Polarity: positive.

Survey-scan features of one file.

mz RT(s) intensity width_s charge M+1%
245.885 838 2.1e1 4 - -
244.884 838 1.0e1 4 - -
141.981 838 4.9e1 11 - -
628.504 838 7.1e0 5 - -
366.310 838 5.9e0 3 - -
658.496 839 1.4e1 5 - -
498.493 839 7.1e0 4 - -
241.884 839 2.4e1 7 - -
140.994 840 4.1e1 4 - -
110.016 840 2.0e1 8 - -
142.989 840 2.3e1 5 - -
223.988 841 2.2e1 10 - -
182.188 841 1.0e1 4 - -
663.454 841 8.1e0 7 - -
101.506 842 1.4e1 13 - -
112.089 842 8.4e0 4 - -
145.954 842 2.0e1 4 - -
285.914 843 6.1e0 3 - -
245.884 843 2.2e1 4 - -
154.960 843 9.1e0 7 - -
284.904 844 2.2e1 5 - -
466.394 844 1.6e1 4 - -
138.980 844 1.5e1 10 - -
143.962 845 5.3e1 4 - -
243.880 845 4.6e1 9 - -
526.421 845 1.1e1 6 - -
144.981 845 1.6e1 4 - -
100.957 845 1.1e1 5 - -
140.996 846 4.7e1 7 - -
100.010 846 2.0e1 11 - -
338.327 846 1.1e1 5 - -
337.266 846 2.2e1 5 - -
355.266 846 1.4e1 4 - -
540.437 846 1.1e1 5 - -
606.579 846 1.0e1 6 - -
112.516 847 3.4e1 41 - -
399.303 847 1.5e1 4 - -
137.967 847 1.1e1 6 - -
751.499 847 1.0e1 7 - -
580.584 847 8.1e0 4 - -
182.964 848 3.4e1 14 - -
156.990 848 1.2e1 4 - -
128.953 848 6.1e0 3 - -
336.302 848 7.1e0 3 - -
715.192 848 6.1e0 4 - -
186.974 849 3.4e1 9 - -
422.378 849 1.6e1 12 - -
256.916 849 1.5e1 9 - -
101.009 849 1.4e1 6 - -
501.360 849 9.1e0 3 - -
352.320 849 2.6e1 5 - -
142.991 849 2.0e1 8 - -
114.016 849 1.3e1 3 - -
352.313 850 1.8e1 3 - -
632.599 850 6.1e0 5 - -
567.537 851 5.7e0 3 - -
702.521 851 2.1e1 6 - -
747.577 851 1.0e1 5 - -
337.266 852 1.2e1 5 - -
110.017 852 2.2e1 12 - -
256.910 852 1.3e1 3 - -
125.970 852 7.1e0 9 - -
562.535 853 8.9e0 5 - -
140.995 854 4.6e1 17 - -
223.988 854 2.3e1 7 - -
156.987 854 1.2e1 4 - -
128.948 854 7.5e0 7 - -
111.978 854 7.3e0 4 - -
568.562 854 7.1e0 4 - -
600.528 854 7.1e0 4 - -
178.990 855 5.1e0 9 - -
182.193 855 1.1e1 5 - -
440.430 855 6.3e0 3 - -
186.979 856 3.5e1 10 - -
142.989 856 2.3e1 5 - -
101.070 856 2.2e1 24 - -
243.884 857 5.6e1 18 - -
443.329 857 1.2e1 5 - -
622.617 857 7.1e0 4 - -
114.014 857 1.2e1 8 - -
487.338 857 1.0e1 3 - -
608.595 857 1.0e1 6 - -
284.910 858 2.2e1 2 - -
570.446 858 1.7e1 6 - -
560.521 858 6.1e0 5 - -
110.015 859 1.9e1 6 - -
492.443 859 8.1e0 4 - -
588.554 859 8.1e0 6 - -
115.960 860 2.0e1 4 - -
117.966 860 1.0e1 5 - -
589.526 861 8.0e0 3 - -
128.954 861 1.0e1 4 - -
256.919 862 1.6e1 9 - -
101.010 862 1.2e1 15 - -
790.584 862 1.0e1 3 - -
498.398 862 6.1e0 5 - -
140.954 862 6.1e0 6 - -
141.983 862 4.5e1 6 - -
622.606 862 9.1e0 6 - -
102.126 863 7.1e0 4 - -
141.958 863 2.4e1 3 - -
566.544 863 1.5e1 4 - -
572.440 863 8.7e0 3 - -
612.508 863 6.1e0 4 - -
182.964 864 2.9e1 7 - -
536.511 864 1.1e1 4 - -
113.015 864 3.5e1 46 - -
408.366 864 1.3e1 6 - -
137.963 864 1.2e1 6 - -
167.989 864 1.1e1 6 - -
592.581 864 8.1e0 7 - -
548.500 864 8.1e0 4 - -
623.614 864 7.1e0 5 - -
171.149 864 6.1e0 4 - -
674.650 864 6.1e0 6 - -
284.913 865 2.8e1 5 - -
149.024 865 9.1e0 4 - -
282.903 865 6.0e0 3 - -
186.975 866 3.9e1 3 - -
443.332 866 1.8e1 8 - -
538.523 866 1.2e1 3 - -
577.513 866 7.3e0 4 - -
245.875 867 2.6e1 9 - -
466.404 867 2.4e1 4 - -
110.016 867 1.6e1 7 - -
443.324 867 1.4e1 6 - -
606.583 867 1.1e1 6 - -
526.424 867 9.1e0 4 - -
114.012 867 9.1e0 3 - -
378.350 868 2.2e1 6 - -
424.361 868 1.0e1 3 - -
140.992 868 4.2e1 3 - -
422.378 868 2.2e1 6 - -
113.962 868 1.0e1 9 - -
112.967 868 5.8e0 10 - -
145.954 869 2.4e1 5 - -
158.956 869 1.3e1 5 - -
594.584 869 1.0e1 4 - -
114.016 869 1.0e1 4 - -
540.525 869 1.3e1 4 - -
506.462 869 1.2e1 3 - -
101.505 869 1.1e1 8 - -
243.885 870 5.2e1 5 - -
245.880 870 2.6e1 6 - -
182.185 870 9.1e0 7 - -
338.344 870 1.5e1 4 - -
702.526 870 1.1e1 4 - -
560.507 871 1.1e1 4 - -
550.538 871 1.0e1 5 - -
574.539 871 8.1e0 4 - -
644.609 871 7.1e0 6 - -
100.011 872 2.3e1 24 - -
538.543 872 1.0e1 5 - -
182.961 872 3.7e1 7 - -
115.965 872 2.5e1 17 - -
927.220 872 9.7e0 4 - -
223.985 873 2.3e1 6 - -
566.556 873 1.2e1 7 - -
426.411 873 6.3e0 4 - -
128.951 873 6.1e0 3 - -
186.978 873 3.5e1 5 - -
504.452 873 1.1e1 6 - -
570.446 873 1.1e1 4 - -
147.934 873 7.1e0 5 - -
591.570 873 6.1e0 5 - -
592.567 874 1.5e1 5 - -
117.961 874 1.4e1 11 - -
608.603 874 1.3e1 4 - -
634.620 874 1.1e1 5 - -
636.625 875 1.6e1 3 - -
490.446 875 8.1e0 6 - -
338.335 875 1.5e1 5 - -
124.964 875 6.1e0 4 - -
496.420 876 8.1e0 3 - -
363.303 876 6.1e0 4 - -
555.553 876 6.1e0 5 - -
145.959 876 2.6e1 7 - -
484.477 877 6.1e0 4 - -
182.962 877 3.2e1 5 - -
570.459 877 8.0e0 4 - -
541.181 878 4.2e1 6 - -
182.195 878 1.4e1 6 - -
100.955 878 6.1e0 4 - -
101.073 878 3.3e1 8 - -
639.131 878 2.9e1 5 - -
478.426 878 1.3e1 6 - -
596.590 878 9.1e0 4 - -
284.910 879 2.7e1 13 - -
646.616 879 1.2e1 8 - -
650.646 879 1.0e1 3 - -
380.345 879 9.3e0 4 - -
467.268 879 1.5e1 4 - -
391.288 879 1.1e1 5 - -
508.468 880 1.3e1 5 - -
558.482 880 8.1e0 3 - -
565.528 880 7.1e0 5 - -
245.881 880 2.7e1 8 - -
182.967 881 2.4e1 3 - -
408.356 881 1.2e1 3 - -
567.551 881 7.1e0 5 - -
